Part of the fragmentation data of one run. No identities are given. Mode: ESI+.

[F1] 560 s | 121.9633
# high (> 30 %)
121.964 122.100
# mid (5–30 %)
121.037 121.073

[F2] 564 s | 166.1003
# high (> 30 %)
124.087 166.097
# mid (5–30 %)
84.045 125.069 125.088
# low (≤ 5 %)
83.057 148.091 149.072

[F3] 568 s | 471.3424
# high (> 30 %)
98.984 99.043 104.994 117.095 235.216 283.153 407.246 425.317 468.297 469.224 469.258 469.413
# mid (5–30 %)
209.095 235.082 265.183 391.321 468.413 468.536

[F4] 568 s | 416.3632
# high (> 30 %)
151.075 416.365
# mid (5–30 %)
123.082 150.068 152.080 191.107 205.121
# low (≤ 5 %)
111.120 124.078 133.080 146.073 160.056 192.110 193.081 219.141 240.184 414.359 414.438

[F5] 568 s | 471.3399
# high (> 30 %)
471.337
# mid (5–30 %)
87.049 104.996 123.002 181.129 197.090 205.103 283.185 307.192 321.228 344.143 409.236 466.845 468.545 469.177 469.236 469.269 469.384

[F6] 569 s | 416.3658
# high (> 30 %)
151.075 416.367
# mid (5–30 %)
80.950 82.948 108.088 116.064 119.085 120.086 135.076 150.068 152.076 177.087 183.146 191.104 205.119 206.120 219.138
# low (≤ 5 %)
169.031

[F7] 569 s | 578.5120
# high (> 30 %)
578.507
# mid (5–30 %)
175.075 283.254 344.341 472.354 477.181 558.531 559.461 560.604 562.514 575.304 575.377 575.411 576.387 576.424 576.555 576.741
# low (≤ 5 %)
296.255

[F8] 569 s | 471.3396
# high (> 30 %)
104.993 117.091 231.172 239.107 281.163 337.165 353.155 373.189 395.266 408.206 439.250 468.293 468.381 468.553 469.230 469.303 469.366

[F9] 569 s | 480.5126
# high (> 30 %)
480.517
# mid (5–30 %)
98.981 199.160 379.801 478.495
# low (≤ 5 %)
87.042 230.163 253.286 256.265 267.165 282.286 320.228 361.165 369.219 461.392 465.347 465.384 478.427

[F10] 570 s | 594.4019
# high (> 30 %)
594.404
# mid (5–30 %)
164.983 264.269 291.217 310.319 311.294 327.343 349.265 576.575 577.581 591.430 591.935 592.285 592.338 592.377 592.424 592.514 592.842

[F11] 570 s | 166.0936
# high (> 30 %)
124.087 166.097
# mid (5–30 %)
83.057 125.082 148.087

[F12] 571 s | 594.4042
# high (> 30 %)
594.401
# mid (5–30 %)
255.232 264.275 283.258 310.302 311.307 591.923 592.397 592.436 592.520
# low (≤ 5 %)
263.130 279.228 312.316 318.242 439.812 591.452 592.369 592.591

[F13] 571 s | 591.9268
# high (> 30 %)
227.201 310.311 352.248 533.368 578.354 588.550 589.394 591.933
# mid (5–30 %)
111.073 137.100 174.134 263.237 278.218 283.261 306.217 342.253 579.716 589.537

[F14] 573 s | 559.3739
# high (> 30 %)
195.036 559.374
# mid (5–30 %)
82.066 87.047 111.115 124.086 196.044 197.045 206.146 264.266 302.194 527.873 544.508 556.533 557.359
# low (≤ 5 %)
90.974 158.966 323.119

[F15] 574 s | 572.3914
# high (> 30 %)
572.390
# mid (5–30 %)
80.944 169.099 199.140 250.102 272.992 283.277 407.275 471.345 534.515 551.520 553.388 556.574 557.355 569.559 570.317 570.423 570.561

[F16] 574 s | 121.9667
# high (> 30 %)
121.967
# mid (5–30 %)
95.060 105.074

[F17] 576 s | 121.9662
# high (> 30 %)
121.967
# mid (5–30 %)
122.057 122.094

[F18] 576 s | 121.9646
# high (> 30 %)
121.964
# mid (5–30 %)
81.041 118.942

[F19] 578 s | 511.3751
# high (> 30 %)
511.379
# mid (5–30 %)
89.062 147.040 179.104 227.201 284.284 341.121 373.341 409.305 467.816 492.497 508.491 508.576 508.988 509.222 509.420 509.513 509.581

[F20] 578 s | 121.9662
# high (> 30 %)
121.966
# mid (5–30 %)
121.100 121.935 122.073 122.092
# low (≤ 5 %)
121.064

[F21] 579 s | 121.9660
# high (> 30 %)
121.965
# mid (5–30 %)
82.058

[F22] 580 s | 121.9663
# high (> 30 %)
121.966
# low (≤ 5 %)
79.047 100.947

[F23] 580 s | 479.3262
# high (> 30 %)
98.984 479.325
# mid (5–30 %)
85.100 167.067 228.230 240.229 243.245 256.258 270.316 293.838 431.334 435.378 436.365 476.428 477.396
# low (≤ 5 %)
87.047 270.279 363.002

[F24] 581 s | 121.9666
# high (> 30 %)
121.966
# mid (5–30 %)
121.077 121.094 122.070 122.097

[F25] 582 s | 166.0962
# high (> 30 %)
124.087 166.097
# mid (5–30 %)
125.087 126.094
# low (≤ 5 %)
84.044 84.066 123.094 123.927 125.068 148.087 149.074 149.136 150.062

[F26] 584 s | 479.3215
# high (> 30 %)
98.984 479.322
# mid (5–30 %)
124.937 167.074 185.865 197.045 256.271 267.172 308.819 311.130 377.227 431.357 436.483 465.372 466.358 476.337 476.426 476.517

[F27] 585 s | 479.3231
# high (> 30 %)
98.985 479.318
# mid (5–30 %)
116.996 130.065 226.960 252.967 267.166 295.162 311.132 336.963 434.363 435.360 439.007 476.422
# low (≤ 5 %)
359.212 436.366 441.138 476.504

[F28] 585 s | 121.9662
# high (> 30 %)
121.966
# mid (5–30 %)
82.055 106.067

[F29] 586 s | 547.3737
# high (> 30 %)
195.038
# mid (5–30 %)
91.979 133.089 159.118 172.980 196.040 235.121 283.149 311.248 312.110 357.194 363.172 479.322 480.327 497.333 544.915 545.363 545.399

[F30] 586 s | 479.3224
# high (> 30 %)
479.322
# mid (5–30 %)
89.063 98.984 100.989 124.937 272.743 283.136 285.181 311.137 345.242 431.366 435.359 460.295 476.428 477.301 477.428
# low (≤ 5 %)
277.221 329.146

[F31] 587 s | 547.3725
# high (> 30 %)
195.037 479.321 547.374
# mid (5–30 %)
87.043 116.071 124.933 150.028 170.029 194.998 197.048 225.169 226.953 281.250 430.776 479.278 480.315 544.373 545.372

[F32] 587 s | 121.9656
# high (> 30 %)
121.966
# mid (5–30 %)
122.067 122.100

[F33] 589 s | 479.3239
# high (> 30 %)
479.325
# mid (5–30 %)
98.985 476.412 477.274
# low (≤ 5 %)
93.072 220.136 233.107 268.173 270.313 283.261 310.154 311.139 312.137 431.303 431.358 434.364 476.290 477.428

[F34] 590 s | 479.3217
# high (> 30 %)
479.322
# mid (5–30 %)
98.986 124.938 240.970 435.354 462.287 476.418
# low (≤ 5 %)
80.951 123.119 201.164 239.152 348.284 385.347 431.343 436.374 477.123 477.248 477.422

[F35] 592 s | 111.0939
# high (> 30 %)
97.013 100.946

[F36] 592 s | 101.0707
# high (> 30 %)
101.070
# mid (5–30 %)
82.937
# low (≤ 5 %)
75.099

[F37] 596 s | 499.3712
# high (> 30 %)
133.023 499.372
# mid (5–30 %)
134.030 187.097 331.171 420.761 457.342 496.575 497.193 497.340
# low (≤ 5 %)
96.090 226.950 291.274 400.312 452.302

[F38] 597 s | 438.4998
# high (> 30 %)
98.985 438.502
# mid (5–30 %)
87.045 99.027 133.088 135.122 377.237
# low (≤ 5 %)
203.126 242.270 268.172 421.301 421.360 436.405 436.441

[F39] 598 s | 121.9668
# high (> 30 %)
121.966
# mid (5–30 %)
122.094
# low (≤ 5 %)
121.084

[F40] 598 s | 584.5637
# high (> 30 %)
567.559 584.564
# mid (5–30 %)
152.056 215.220 259.166 268.260 283.186 284.266 298.311 341.236 354.988 499.385 519.273 524.548 548.534 566.549 582.370 582.871

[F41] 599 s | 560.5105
# high (> 30 %)
515.315 560.504
# mid (5–30 %)
124.086 124.933 125.093 177.162 195.039 253.881 264.265 345.048 378.776 397.291 457.290 469.157 532.098 543.342 557.443 558.372

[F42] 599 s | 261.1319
# high (> 30 %)
261.130
# mid (5–30 %)
90.972 175.122
# low (≤ 5 %)
173.124 218.108

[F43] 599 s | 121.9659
# high (> 30 %)
121.966
# low (≤ 5 %)
103.958 108.070

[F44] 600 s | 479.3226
# high (> 30 %)
479.324
# mid (5–30 %)
98.986 124.939 127.146 306.115 354.055 465.280 476.419 477.265 477.422
# low (≤ 5 %)
142.946 310.305 367.003 444.283 472.361 476.164 476.310 476.991

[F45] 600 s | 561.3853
# high (> 30 %)
195.037 559.380 559.514 561.382
# mid (5–30 %)
125.061 128.082 196.042 224.892 339.832 457.289 471.293 479.324 499.385 513.347 513.385 546.529 558.823 559.861

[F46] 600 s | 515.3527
# high (> 30 %)
515.356
# mid (5–30 %)
165.091 170.093 275.142 320.101 382.246 474.965 512.515 513.451
# low (≤ 5 %)
162.988 449.156 476.104 489.792 512.409

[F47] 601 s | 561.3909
# high (> 30 %)
195.037 559.384 559.518 561.390
# mid (5–30 %)
124.088 133.100 139.074 196.040 264.269 310.309 311.975 451.044 462.715 546.509 558.425 559.287 559.447 559.888

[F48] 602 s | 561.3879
# high (> 30 %)
195.039 559.379 561.388
# mid (5–30 %)
196.043 264.271 559.525
# low (≤ 5 %)
89.054 124.085 281.351 282.279 310.314 373.226 398.728 457.274 479.322 512.291 515.315 546.529

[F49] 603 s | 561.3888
# high (> 30 %)
195.039 561.387
# mid (5–30 %)
196.041 264.264 546.517 559.379
# low (≤ 5 %)
101.074 113.979 124.088 125.091 282.268 282.301 411.323 412.318 423.353 515.316 556.675 559.511

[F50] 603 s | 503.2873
# high (> 30 %)
503.285
# mid (5–30 %)
168.077 173.135 215.989 313.725 315.975 336.134 343.182 411.927 440.291 457.280 458.284 501.355 501.526
# low (≤ 5 %)
159.883 369.000 443.312 500.386

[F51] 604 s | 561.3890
# high (> 30 %)
195.038 561.391
# mid (5–30 %)
196.040 264.267 546.527 559.380 559.521
# low (≤ 5 %)
97.106 121.098 124.088 126.070 265.266 489.188 500.366 515.317 516.326 559.328 559.879

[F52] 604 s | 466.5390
# high (> 30 %)
466.535
# mid (5–30 %)
161.056 242.290
# low (≤ 5 %)
147.116 216.097 227.203 233.016 305.184 329.178 407.239 425.084 464.439 464.990

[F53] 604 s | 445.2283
# high (> 30 %)
443.301 443.331
# mid (5–30 %)
87.045 140.048 175.032 212.058 249.178 272.989 277.140 299.113 316.841 362.978 381.290 385.202 399.253 400.239 426.375 441.274

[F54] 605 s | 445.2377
# high (> 30 %)
443.308 445.241
# mid (5–30 %)
184.208 215.126 233.024 236.993 302.227 309.125 309.163 343.170 399.229 400.234 434.998 442.287 443.256 443.388

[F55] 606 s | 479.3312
# high (> 30 %)
98.985 116.994 229.074 236.083 241.047 242.930 250.251 259.132 311.132 314.827 328.315 432.354 459.294 465.330 465.376 476.434 477.295 477.422

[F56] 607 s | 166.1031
# high (> 30 %)
124.087
# mid (5–30 %)
84.048 125.078 148.087 149.075

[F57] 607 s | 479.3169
# high (> 30 %)
479.323
# mid (5–30 %)
98.984 104.992 227.952 241.105 311.129 312.156 313.230 327.677 342.986 354.971 355.134 389.160 420.313 431.354 435.356 476.293 476.437

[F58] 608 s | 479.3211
# high (> 30 %)
479.322
# mid (5–30 %)
124.938 322.955 333.999 419.224 436.966 437.201 476.418 477.320
# low (≤ 5 %)
119.085 151.015 226.068 227.196 243.020 267.162 308.943 312.134 465.049

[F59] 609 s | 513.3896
# high (> 30 %)
513.388
# mid (5–30 %)
75.029 86.099 101.071 103.104 107.966 123.089 133.023 147.038 163.000 191.083 226.958 276.148 380.175 411.263 510.832 511.131 511.452

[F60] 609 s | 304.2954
# high (> 30 %)
190.022 304.299
# mid (5–30 %)
87.980 90.976 91.054 104.011 151.010 168.036 212.233 213.243 267.151 302.199

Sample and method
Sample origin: Homo sapiens
Instrument: maXis
Study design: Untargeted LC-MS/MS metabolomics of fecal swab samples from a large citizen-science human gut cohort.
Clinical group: unhealthy (not otherwise specified)
Material: feces
Extract: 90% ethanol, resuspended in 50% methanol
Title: AmericanGut3K dataset
Repository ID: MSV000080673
